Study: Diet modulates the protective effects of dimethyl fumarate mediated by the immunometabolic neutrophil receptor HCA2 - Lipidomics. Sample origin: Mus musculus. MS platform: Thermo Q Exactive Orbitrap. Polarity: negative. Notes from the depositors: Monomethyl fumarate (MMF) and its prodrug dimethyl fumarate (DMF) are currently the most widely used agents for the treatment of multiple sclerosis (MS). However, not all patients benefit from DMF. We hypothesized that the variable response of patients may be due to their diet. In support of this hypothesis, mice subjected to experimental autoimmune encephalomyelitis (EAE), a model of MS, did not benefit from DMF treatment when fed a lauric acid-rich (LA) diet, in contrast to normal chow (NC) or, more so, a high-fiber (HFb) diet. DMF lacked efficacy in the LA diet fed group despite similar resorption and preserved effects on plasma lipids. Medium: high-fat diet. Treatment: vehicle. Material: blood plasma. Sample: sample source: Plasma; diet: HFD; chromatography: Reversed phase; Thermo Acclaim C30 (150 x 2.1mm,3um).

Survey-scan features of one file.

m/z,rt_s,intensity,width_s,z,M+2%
1005.633,313,5.8e4,7,-,-
550.352,313,4.8e4,7,-,-
569.367,313,4.5e4,16,-,-
451.326,313,4.2e4,7,-,-
951.578,314,6.6e5,9,1,55
978.597,314,2.3e5,9,1,23
455.390,314,8.6e4,13,1,-
937.583,314,5.7e4,7,1,-
427.322,314,5.1e4,7,-,-
609.474,316,1.5e5,11,1,-
508.357,316,7.0e4,11,-,-
499.379,316,6.5e4,35,1,-
780.204,316,5.1e4,37,-,-
631.457,316,4.4e4,13,-,-
535.309,317,9.4e4,8,-,-
591.391,317,4.8e4,7,-,-
792.862,317,4.5e4,35,-,-
547.309,319,2.2e5,9,1,-
564.299,319,9.9e4,7,1,-
751.271,319,7.6e4,7,-,-
615.296,319,7.3e4,10,1,-
683.284,319,6.9e4,9,-,-
472.348,319,4.9e4,15,-,-
591.335,319,4.9e4,5,-,-
440.081,319,4.6e4,44,-,-
550.389,321,4.8e4,15,-,-
545.422,321,3.9e4,11,1,-
548.410,321,3.8e4,13,1,-
492.347,323,2.1e5,8,1,-
522.394,323,1.4e5,13,1,-
582.416,323,1.3e5,12,1,-
446.332,323,7.8e4,8,1,-
610.411,323,5.8e4,15,1,-
552.368,323,4.9e4,10,-,-
608.431,323,4.6e4,11,1,-
595.496,323,3.9e4,13,-,-
422.307,324,1.1e5,8,-,-
588.432,324,6.2e4,12,1,-
671.395,327,3.9e4,11,1,-
501.396,329,4.2e5,16,1,-
523.378,329,1.7e5,18,1,-
480.310,329,8.4e4,12,-,-
698.479,329,7.4e4,10,1,-
720.461,329,4.7e4,10,-,-
494.363,330,2.5e5,10,1,-
463.323,330,4.9e4,8,1,-
798.567,330,4.5e4,31,1,-
947.508,332,7.1e4,19,1,-
595.436,333,1.1e5,44,-,-
427.322,333,4.3e4,8,-,-
461.365,335,7.0e4,8,1,-
591.450,337,4.7e4,6,-,-
816.541,338,5.7e4,25,-,-
741.382,340,3.6e5,9,1,-
809.370,340,3.2e5,11,1,-
877.358,340,3.0e5,11,1,-
923.508,340,2.5e5,16,1,20
945.345,340,2.3e5,9,1,-
561.324,340,2.0e5,9,1,-
503.412,340,1.9e5,31,1,-
690.385,340,1.6e5,7,-,-
818.557,340,1.5e5,13,1,-
1013.333,340,1.3e5,9,1,-
663.365,340,1.2e5,7,-,-
1081.320,340,9.4e4,11,-,-
525.394,340,7.8e4,19,-,-
477.396,340,7.7e4,33,-,-
799.341,340,7.7e4,9,-,-
945.489,340,7.2e4,18,1,-
765.287,340,6.3e4,7,-,-
629.312,340,5.9e4,9,-,-
862.583,340,5.6e4,16,-,-
1013.478,340,4.6e4,9,-,-
762.536,341,1.5e5,11,1,-
578.314,341,7.2e4,7,-,-
697.299,341,6.5e4,9,-,-
738.890,341,5.6e4,34,-,-
759.492,341,5.3e4,13,-,-
867.329,341,4.8e4,9,-,-
691.505,344,3.2e5,13,1,-
631.483,344,2.7e5,10,1,-
872.496,344,7.2e4,9,-,-
844.571,344,5.2e4,21,-,-
447.349,344,4.9e4,9,-,-
843.561,344,4.9e4,22,-,-
804.508,346,2.0e5,9,1,-
656.887,346,1.1e5,115,-,-
940.485,346,8.7e4,9,-,-
673.412,348,7.9e5,7,1,38
520.911,348,3.5e5,13,1,-
293.176,348,3.3e5,10,1,-
465.341,348,2.7e5,9,-,-
315.042,348,2.2e5,10,-,-
441.088,348,2.2e5,10,1,-
997.443,348,2.2e5,8,-,-
588.899,348,2.1e5,88,1,-
663.382,348,1.6e5,8,-,-
1109.693,348,1.5e5,8,1,-
413.223,348,1.5e5,8,-,-
1303.694,348,1.4e5,8,-,-
